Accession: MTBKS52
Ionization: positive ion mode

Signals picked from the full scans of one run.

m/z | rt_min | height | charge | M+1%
303.884 | 8.32 | 9.1e0 | - | -
228.195 | 8.34 | 2.7e1 | - | -
182.990 | 8.37 | 1.9e1 | - | -
142.962 | 8.39 | 9.1e0 | - | -
159.969 | 8.41 | 1.9e1 | - | -
102.093 | 8.42 | 1.2e1 | - | -
139.989 | 8.44 | 2.6e1 | - | -
111.982 | 8.46 | 3.2e1 | - | -
241.891 | 8.46 | 2.2e1 | - | -
171.992 | 8.48 | 1.5e1 | - | -
186.961 | 8.49 | 5.5e1 | - | -
115.964 | 8.49 | 2.4e1 | - | -
111.986 | 8.52 | 3.0e1 | - | -
114.973 | 8.52 | 1.5e1 | - | -
169.978 | 8.53 | 1.8e1 | - | -
113.020 | 8.53 | 1.1e1 | - | -
100.507 | 8.58 | 2.3e1 | - | -
143.960 | 8.58 | 2.0e1 | - | -
158.003 | 8.58 | 1.5e1 | - | -
184.985 | 8.59 | 1.4e1 | - | -
102.089 | 8.59 | 1.1e1 | - | -
111.519 | 8.60 | 1.7e1 | - | -
114.970 | 8.60 | 1.1e1 | - | -
176.976 | 8.61 | 1.1e1 | - | -
102.094 | 8.63 | 1.8e1 | - | -
154.993 | 8.67 | 2.5e1 | - | -
111.523 | 8.67 | 2.0e1 | - | -
113.060 | 8.67 | 9.5e0 | - | -
110.019 | 8.68 | 3.6e1 | - | -
111.984 | 8.68 | 3.3e1 | - | -
169.982 | 8.69 | 1.9e1 | - | -
112.019 | 8.71 | 5.5e1 | - | -
201.007 | 8.71 | 1.5e1 | - | -
154.996 | 8.72 | 2.8e1 | - | -
186.960 | 8.73 | 5.5e1 | - | -
113.016 | 8.74 | 1.0e1 | - | -
171.994 | 8.76 | 1.7e1 | - | -
102.091 | 8.76 | 1.3e1 | - | -
158.010 | 8.77 | 1.0e1 | - | -
159.970 | 8.78 | 1.8e1 | - | -
139.989 | 8.79 | 2.7e1 | - | -
169.979 | 8.80 | 1.3e1 | - | -
100.013 | 8.80 | 9.1e0 | - | -
143.961 | 8.82 | 2.4e1 | - | -
158.008 | 8.83 | 1.5e1 | - | -
113.019 | 8.85 | 1.0e1 | - | -
303.880 | 8.85 | 1.4e1 | - | -
111.518 | 8.86 | 1.6e1 | - | -
171.994 | 8.88 | 1.6e1 | - | -
241.886 | 8.89 | 2.1e1 | - | -
114.974 | 8.89 | 1.1e1 | - | -
112.518 | 8.90 | 1.2e1 | - | -
102.013 | 8.90 | 1.1e1 | - | -
159.966 | 8.92 | 1.6e1 | - | -
117.957 | 8.92 | 1.0e1 | - | -
102.093 | 8.93 | 1.6e1 | - | -
111.985 | 8.94 | 2.6e1 | - | -
113.019 | 8.95 | 1.2e1 | - | -
114.970 | 8.98 | 1.0e1 | - | -
111.520 | 9.00 | 2.8e1 | - | -
159.972 | 9.01 | 1.4e1 | - | -
113.015 | 9.01 | 1.0e1 | - | -
169.982 | 9.01 | 2.4e1 | - | -
182.980 | 9.02 | 2.3e1 | - | -
145.934 | 9.02 | 1.2e1 | - | -
201.008 | 9.03 | 1.5e1 | - | -
114.973 | 9.03 | 1.3e1 | - | -
142.965 | 9.04 | 1.2e1 | - | -
115.968 | 9.05 | 3.2e1 | - | -
154.998 | 9.05 | 3.0e1 | - | -
111.980 | 9.06 | 2.3e1 | - | -
112.521 | 9.06 | 1.3e1 | - | -
488.112 | 9.06 | 9.1e0 | - | -
795.354 | 9.07 | 2.2e1 | - | -
159.967 | 9.07 | 1.8e1 | - | -
426.149 | 9.08 | 1.4e1 | - | -
369.177 | 9.09 | 2.8e1 | - | -
475.257 | 9.09 | 2.6e1 | - | -
102.093 | 9.10 | 2.5e1 | - | -
791.397 | 9.10 | 2.0e1 | - | -
241.885 | 9.10 | 1.6e1 | - | -
139.992 | 9.11 | 2.4e1 | - | -
288.294 | 9.11 | 1.6e1 | - | -
117.963 | 9.11 | 1.3e1 | - | -
826.285 | 9.12 | 3.4e1 | - | -
268.135 | 9.12 | 1.5e1 | - | -
792.397 | 9.12 | 1.0e1 | - | -
795.341 | 9.13 | 4.4e1 | - | -
489.113 | 9.13 | 2.9e1 | - | -
119.050 | 9.13 | 1.4e1 | - | -
281.105 | 9.14 | 5.8e1 | - | -
827.281 | 9.14 | 3.0e1 | - | -
487.104 | 9.14 | 3.0e1 | - | -
829.291 | 9.14 | 1.4e1 | - | -
113.018 | 9.14 | 1.4e1 | - | -
265.112 | 9.14 | 1.3e1 | - | -
158.006 | 9.14 | 1.3e1 | - | -
482.101 | 9.14 | 1.2e1 | - | -
425.148 | 9.15 | 4.8e1 | - | -
366.044 | 9.15 | 3.2e1 | - | -
440.099 | 9.15 | 2.3e1 | - | -
490.252 | 9.15 | 1.3e1 | - | -
143.962 | 9.16 | 1.7e1 | - | -
169.980 | 9.18 | 2.0e1 | - | -
112.955 | 9.21 | 1.6e1 | - | -
111.986 | 9.22 | 2.7e1 | - | -
114.968 | 9.22 | 1.2e1 | - | -
139.990 | 9.23 | 2.7e1 | - | -
171.991 | 9.23 | 1.3e1 | - | -
154.995 | 9.23 | 2.8e1 | - | -
165.992 | 9.25 | 1.3e1 | - | -
128.953 | 9.28 | 6.1e1 | 1 | 5
182.989 | 9.29 | 2.6e1 | - | -
158.003 | 9.31 | 1.0e1 | - | -
186.960 | 9.32 | 5.6e1 | - | -
111.520 | 9.33 | 2.1e1 | - | -
169.980 | 9.33 | 1.7e1 | - | -
165.988 | 9.33 | 9.1e0 | - | -
100.510 | 9.34 | 3.1e1 | - | -
186.960 | 9.37 | 5.4e1 | - | -
111.981 | 9.39 | 2.1e1 | - | -
102.092 | 9.39 | 1.6e1 | - | -
130.968 | 9.39 | 6.2e1 | 1 | 10
201.006 | 9.39 | 1.3e1 | - | -
241.887 | 9.40 | 2.9e1 | - | -
115.967 | 9.40 | 2.4e1 | - | -
154.996 | 9.40 | 2.2e1 | - | -
139.989 | 9.41 | 2.7e1 | - | -
145.933 | 9.42 | 1.7e1 | - | -
112.965 | 9.42 | 1.5e1 | - | -
149.955 | 9.42 | 9.1e0 | - | -
303.890 | 9.45 | 1.1e1 | - | -
184.988 | 9.45 | 1.6e1 | - | -
128.956 | 9.46 | 5.5e1 | - | -
159.971 | 9.46 | 1.6e1 | - | -
100.014 | 9.49 | 1.2e1 | - | -
316.290 | 9.50 | 1.9e1 | - | -
157.998 | 9.50 | 1.2e1 | - | -
113.013 | 9.51 | 1.4e1 | - | -
275.207 | 9.52 | 1.2e1 | - | -
113.017 | 9.53 | 1.4e1 | - | -
102.089 | 9.54 | 1.4e1 | - | -
147.970 | 9.55 | 9.2e0 | - | -
171.998 | 9.57 | 1.6e1 | - | -
112.519 | 9.60 | 1.5e1 | - | -
169.978 | 9.61 | 1.8e1 | - | -
112.964 | 9.61 | 1.8e1 | - | -
110.019 | 9.68 | 3.9e1 | - | -
111.982 | 9.68 | 2.3e1 | - | -
184.985 | 9.68 | 2.2e1 | - | -
201.013 | 9.68 | 2.0e1 | - | -
112.960 | 9.68 | 1.4e1 | - | -
117.936 | 9.71 | 1.1e1 | - | -
303.885 | 9.72 | 1.1e1 | - | -
115.966 | 9.72 | 2.5e1 | - | -
143.958 | 9.73 | 1.7e1 | - | -
182.988 | 9.74 | 2.4e1 | - | -
153.986 | 9.76 | 1.0e1 | - | -
241.892 | 9.77 | 2.1e1 | - | -
111.980 | 9.78 | 2.2e1 | - | -
127.965 | 9.78 | 1.0e1 | - | -
102.092 | 9.79 | 2.0e1 | - | -
114.971 | 9.82 | 9.2e0 | - | -
241.888 | 9.84 | 2.7e1 | - | -
156.975 | 9.84 | 1.4e1 | - | -
100.013 | 9.84 | 1.1e1 | - | -
201.010 | 9.85 | 1.5e1 | - | -
130.966 | 9.86 | 4.2e1 | - | -
184.989 | 9.86 | 2.2e1 | - | -
112.963 | 9.86 | 1.6e1 | - | -
143.963 | 9.88 | 2.6e1 | - | -
183.083 | 9.89 | 3.6e1 | - | -
182.984 | 9.90 | 2.5e1 | - | -
101.070 | 9.94 | 1.2e1 | - | -
130.969 | 9.94 | 4.7e1 | - | -
111.980 | 9.95 | 2.0e1 | - | -
102.092 | 9.96 | 1.5e1 | - | -
112.520 | 9.96 | 1.4e1 | - | -
110.019 | 9.98 | 3.7e1 | - | -
113.019 | 9.98 | 1.3e1 | - | -
128.955 | 10.00 | 5.1e1 | 1 | 8
115.963 | 10.02 | 2.3e1 | - | -
101.071 | 10.02 | 1.0e1 | - | -
303.879 | 10.03 | 9.5e0 | - | -
185.987 | 10.04 | 1.1e1 | - | -
184.987 | 10.05 | 2.1e1 | - | -
502.286 | 10.05 | 1.9e1 | - | -
128.952 | 10.06 | 5.4e1 | - | -
169.981 | 10.07 | 1.2e1 | - | -
112.516 | 10.07 | 1.0e1 | - | -
114.974 | 10.08 | 9.7e0 | - | -
446.266 | 10.10 | 3.5e1 | - | -
119.083 | 10.10 | 1.0e1 | - | -
460.279 | 10.11 | 4.9e1 | 1 | 42
139.991 | 10.11 | 3.4e1 | - | -
143.958 | 10.11 | 1.6e1 | - | -
171.999 | 10.11 | 1.0e1 | - | -
154.991 | 10.11 | 2.7e1 | - | -
111.522 | 10.12 | 2.3e1 | - | -
102.094 | 10.12 | 2.0e1 | - | -
165.991 | 10.13 | 1.3e1 | - | -
115.967 | 10.14 | 3.0e1 | - | -
318.310 | 10.14 | 2.0e1 | - | -
112.520 | 10.15 | 1.5e1 | - | -
101.014 | 10.15 | 9.1e0 | - | -
158.007 | 10.16 | 1.3e1 | - | -
156.988 | 10.16 | 1.1e1 | - | -
114.976 | 10.16 | 9.1e0 | - | -
142.985 | 10.16 | 1.0e1 | - | -
139.987 | 10.17 | 2.8e1 | - | -
143.958 | 10.18 | 1.9e1 | - | -
337.239 | 10.21 | 5.6e1 | 1 | 20
135.120 | 10.22 | 3.2e1 | - | -
182.980 | 10.22 | 2.6e1 | - | -
102.090 | 10.22 | 1.0e1 | - | -
360.313 | 10.22 | 5.2e1 | - | -
159.968 | 10.22 | 1.3e1 | - | -
110.520 | 10.22 | 9.8e0 | - | -
154.995 | 10.25 | 2.3e1 | - | -
732.303 | 10.25 | 2.0e1 | - | -
361.329 | 10.25 | 1.8e1 | - | -
111.982 | 10.26 | 2.3e1 | - | -
171.997 | 10.26 | 9.2e0 | - | -
100.013 | 10.26 | 9.1e0 | - | -
111.986 | 10.27 | 2.0e1 | - | -
156.980 | 10.27 | 1.2e1 | - | -
142.992 | 10.27 | 1.0e1 | - | -
115.965 | 10.27 | 2.6e1 | - | -
143.963 | 10.27 | 2.5e1 | - | -
346.295 | 10.28 | 4.6e1 | - | -
135.119 | 10.29 | 2.9e1 | - | -
184.983 | 10.29 | 2.1e1 | - | -
241.886 | 10.29 | 1.9e1 | - | -
111.519 | 10.30 | 1.9e1 | - | -
390.327 | 10.31 | 5.4e1 | 1 | 25
498.317 | 10.31 | 4.3e1 | - | -
337.243 | 10.31 | 3.8e1 | - | -
102.096 | 10.31 | 1.4e1 | - | -
365.657 | 10.31 | 1.0e1 | - | -
191.185 | 10.32 | 2.5e1 | - | -
568.234 | 10.32 | 1.7e1 | - | -
243.217 | 10.32 | 1.3e1 | - | -
151.103 | 10.32 | 1.1e1 | - | -
368.152 | 10.33 | 5.0e1 | 2 | 47
695.408 | 10.33 | 4.9e1 | - | -
381.267 | 10.33 | 3.9e1 | - | -
406.183 | 10.33 | 1.4e1 | - | -
661.381 | 10.33 | 1.3e1 | - | -
186.961 | 10.33 | 4.8e1 | - | -
139.989 | 10.33 | 3.0e1 | - | -
369.149 | 10.33 | 1.3e1 | - | -
615.302 | 10.34 | 1.6e1 | - | -
335.265 | 10.35 | 5.5e1 | 1 | 26
677.381 | 10.35 | 4.1e1 | - | -
569.246 | 10.35 | 2.5e1 | - | -
366.155 | 10.36 | 6.3e1 | 2 | 39
705.338 | 10.36 | 4.9e1 | 2 | 49
367.657 | 10.37 | 4.7e1 | - | -
571.241 | 10.37 | 2.8e1 | - | -
117.962 | 10.37 | 1.2e1 | - | -
182.980 | 10.38 | 2.0e1 | - | -
128.953 | 10.39 | 4.6e1 | - | -
130.970 | 10.40 | 3.8e1 | - | -
186.964 | 10.41 | 4.3e1 | - | -
112.519 | 10.42 | 1.4e1 | - | -
151.099 | 10.42 | 1.0e1 | - | -
139.988 | 10.43 | 2.8e1 | - | -
303.879 | 10.43 | 9.1e0 | - | -
159.970 | 10.43 | 1.3e1 | - | -
110.022 | 10.48 | 3.3e1 | - | -
158.009 | 10.48 | 1.4e1 | - | -
117.957 | 10.48 | 1.2e1 | - | -
115.966 | 10.49 | 2.4e1 | - | -
181.127 | 10.49 | 2.0e1 | - | -
286.639 | 10.49 | 1.1e1 | - | -
240.100 | 10.49 | 1.0e1 | - | -
617.249 | 10.51 | 1.9e1 | 1 | 47
101.073 | 10.51 | 1.5e1 | - | -
731.308 | 10.52 | 3.9e1 | - | -
111.982 | 10.52 | 1.8e1 | - | -
620.261 | 10.52 | 9.1e0 | - | -
354.278 | 10.54 | 4.4e1 | - | -
112.961 | 10.54 | 1.9e1 | - | -
184.990 | 10.54 | 2.6e1 | - | -
117.964 | 10.55 | 1.3e1 | - | -
186.962 | 10.57 | 5.6e1 | - | -
367.151 | 10.58 | 3.9e1 | - | -
115.969 | 10.59 | 2.8e1 | - | -
368.146 | 10.59 | 2.2e1 | - | -
258.897 | 10.59 | 9.1e0 | - | -
261.225 | 10.60 | 4.1e1 | 1 | 17
731.296 | 10.60 | 3.8e1 | - | -
140.995 | 10.60 | 1.5e1 | - | -
117.958 | 10.60 | 1.2e1 | - | -
700.365 | 10.61 | 2.4e1 | - | -
201.009 | 10.61 | 1.2e1 | - | -
704.331 | 10.61 | 1.0e1 | - | -
145.932 | 10.61 | 9.4e0 | - | -
165.988 | 10.61 | 9.1e0 | - | -
114.968 | 10.62 | 9.9e0 | - | -
659.375 | 10.63 | 2.5e1 | - | -
732.286 | 10.63 | 1.7e1 | - | -
515.327 | 10.63 | 1.6e1 | - | -
705.835 | 10.64 | 1.4e1 | - | -
595.290 | 10.65 | 2.1e1 | - | -
368.652 | 10.65 | 1.0e1 | - | -
100.015 | 10.65 | 1.1e1 | - | -
128.953 | 10.66 | 5.3e1 | - | -
139.991 | 10.66 | 3.6e1 | - | -
335.263 | 10.67 | 5.5e1 | 1 | 30
154.992 | 10.70 | 2.3e1 | - | -
143.964 | 10.71 | 3.1e1 | - | -
241.888 | 10.71 | 2.1e1 | - | -
113.018 | 10.72 | 2.0e1 | - | -
156.970 | 10.72 | 1.2e1 | - | -
115.968 | 10.75 | 2.6e1 | - | -
111.522 | 10.76 | 2.7e1 | - | -
111.984 | 10.76 | 1.5e1 | - | -
186.962 | 10.80 | 4.9e1 | - | -
128.952 | 10.80 | 3.4e1 | - | -
241.886 | 10.81 | 2.8e1 | - | -
154.992 | 10.81 | 2.2e1 | - | -
112.965 | 10.81 | 1.3e1 | - | -
169.979 | 10.81 | 1.1e1 | - | -
111.987 | 10.84 | 1.9e1 | - | -
159.971 | 10.86 | 1.3e1 | - | -
112.513 | 10.86 | 1.1e1 | - | -
241.887 | 10.88 | 2.2e1 | - | -
144.981 | 10.89 | 9.3e0 | - | -
113.967 | 10.91 | 6.0e1 | - | -
184.987 | 10.91 | 3.1e1 | - | -
154.995 | 10.91 | 2.3e1 | - | -
112.957 | 10.92 | 1.2e1 | - | -
139.988 | 10.95 | 3.8e1 | - | -
112.519 | 10.97 | 1.9e1 | - | -
101.507 | 10.97 | 1.0e1 | - | -
130.969 | 10.99 | 3.2e1 | - | -
171.995 | 11.01 | 9.1e0 | - | -
154.998 | 11.03 | 3.0e1 | - | -
101.073 | 11.03 | 1.0e1 | - | -
143.960 | 11.06 | 2.6e1 | - | -
112.522 | 11.07 | 1.6e1 | - | -
115.968 | 11.09 | 3.3e1 | - | -
158.007 | 11.09 | 1.1e1 | - | -
430.891 | 11.09 | 1.0e1 | - | -
182.984 | 11.11 | 2.2e1 | - | -
143.964 | 11.12 | 2.9e1 | - | -
527.255 | 11.13 | 2.0e1 | - | -
165.985 | 11.13 | 1.0e1 | - | -
113.019 | 11.14 | 1.8e1 | - | -
128.954 | 11.15 | 3.8e1 | - | -
337.282 | 11.15 | 2.9e1 | - | -
113.016 | 11.15 | 1.7e1 | - | -
184.991 | 11.16 | 2.8e1 | - | -
241.891 | 11.16 | 2.2e1 | - | -
117.957 | 11.16 | 1.5e1 | - | -
487.254 | 11.18 | 5.4e1 | - | -
561.175 | 11.18 | 2.1e1 | - | -
159.967 | 11.18 | 1.1e1 | - | -
469.240 | 11.20 | 2.8e1 | - | -
291.196 | 11.20 | 1.1e1 | - | -
505.262 | 11.20 | 6.1e1 | - | -
527.246 | 11.20 | 2.9e1 | - | -
558.181 | 11.20 | 2.9e1 | - | -
100.014 | 11.20 | 1.3e1 | - | -
139.990 | 11.21 | 4.2e1 | - | -
112.516 | 11.22 | 1.7e1 | - | -
128.955 | 11.24 | 3.7e1 | - | -
452.251 | 11.24 | 2.7e1 | - | -
258.891 | 11.24 | 1.1e1 | - | -
522.352 | 11.25 | 6.2e1 | - | -
110.020 | 11.26 | 4.1e1 | - | -
112.967 | 11.26 | 1.5e1 | - | -
240.104 | 11.26 | 1.4e1 | - | -
101.074 | 11.26 | 1.2e1 | - | -
412.217 | 11.26 | 2.0e1 | - | -
354.269 | 11.27 | 2.3e1 | - | -
337.278 | 11.28 | 4.6e1 | - | -
139.994 | 11.28 | 3.9e1 | - | -
335.273 | 11.31 | 2.2e1 | - | -
113.018 | 11.31 | 2.0e1 | - | -
115.966 | 11.31 | 3.1e1 | - | -
143.957 | 11.31 | 2.5e1 | - | -
186.962 | 11.32 | 3.7e1 | - | -
619.264 | 11.32 | 1.9e1 | - | -
128.954 | 11.33 | 3.4e1 | - | -
497.321 | 11.34 | 2.8e1 | - | -
130.969 | 11.34 | 2.2e1 | - | -
223.999 | 11.34 | 1.0e1 | - | -
635.202 | 11.35 | 3.9e1 | - | -
154.996 | 11.35 | 1.8e1 | - | -
523.297 | 11.37 | 3.4e1 | - | -
112.961 | 11.37 | 1.3e1 | - | -
101.074 | 11.37 | 1.1e1 | - | -
140.996 | 11.37 | 2.3e1 | - | -
112.521 | 11.37 | 1.6e1 | - | -
100.510 | 11.38 | 4.3e1 | - | -
139.990 | 11.39 | 4.1e1 | - | -
633.207 | 11.39 | 3.9e1 | - | -
143.961 | 11.39 | 3.1e1 | - | -
